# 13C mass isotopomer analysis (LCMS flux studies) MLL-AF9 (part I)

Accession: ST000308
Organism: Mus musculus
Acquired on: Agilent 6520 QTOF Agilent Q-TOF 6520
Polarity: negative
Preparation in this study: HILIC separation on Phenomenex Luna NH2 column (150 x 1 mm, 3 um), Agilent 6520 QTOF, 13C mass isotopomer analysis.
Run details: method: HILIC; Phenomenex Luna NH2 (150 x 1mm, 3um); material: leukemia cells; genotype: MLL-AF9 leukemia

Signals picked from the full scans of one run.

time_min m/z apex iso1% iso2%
7.34 881.569 2.3e4 - -
7.35 381.109 3.1e4 14 9
7.37 909.553 1.0e4 60 -
7.40 631.138 6.3e3 25 -
7.42 521.032 7.5e3 14 -
7.42 749.079 6.8e3 31 35
7.44 124.007 7.2e5 - -
7.44 249.020 3.0e4 7 10
7.44 271.003 2.3e4 8 10
7.45 126.003 3.5e4 4 -
7.45 499.049 2.2e4 17 -
7.45 624.066 6.9e3 19 -
7.45 907.584 6.5e3 - -
7.49 125.009 2.5e4 - -
7.70 596.524 1.3e4 43 -
7.84 599.499 6.6e3 - -
7.95 826.593 6.5e3 - -
7.99 802.572 2.4e4 - -
7.99 782.501 1.0e4 48 -
8.00 754.535 7.3e3 - -
8.02 803.561 1.1e4 - -
8.07 572.481 5.3e5 37 37
8.07 752.538 1.5e4 50 -
8.20 828.584 9.5e3 52 48
8.22 626.535 7.2e3 51 17
8.29 118.050 2.0e4 - -
8.29 300.038 1.7e4 14 -
8.30 634.521 6.5e3 - -
8.32 216.068 9.1e3 - -
8.34 676.457 8.2e3 - -
8.35 983.568 3.1e4 - -
8.35 985.576 6.9e3 34 -
8.39 982.571 6.6e3 - -
8.40 984.572 1.7e4 - -
8.44 885.551 2.1e5 51 -
8.44 221.011 1.7e4 - -
8.47 959.568 8.1e3 - -
8.54 784.512 7.2e3 - -
8.54 186.112 6.7e3 - -
8.55 187.041 3.0e4 9 -
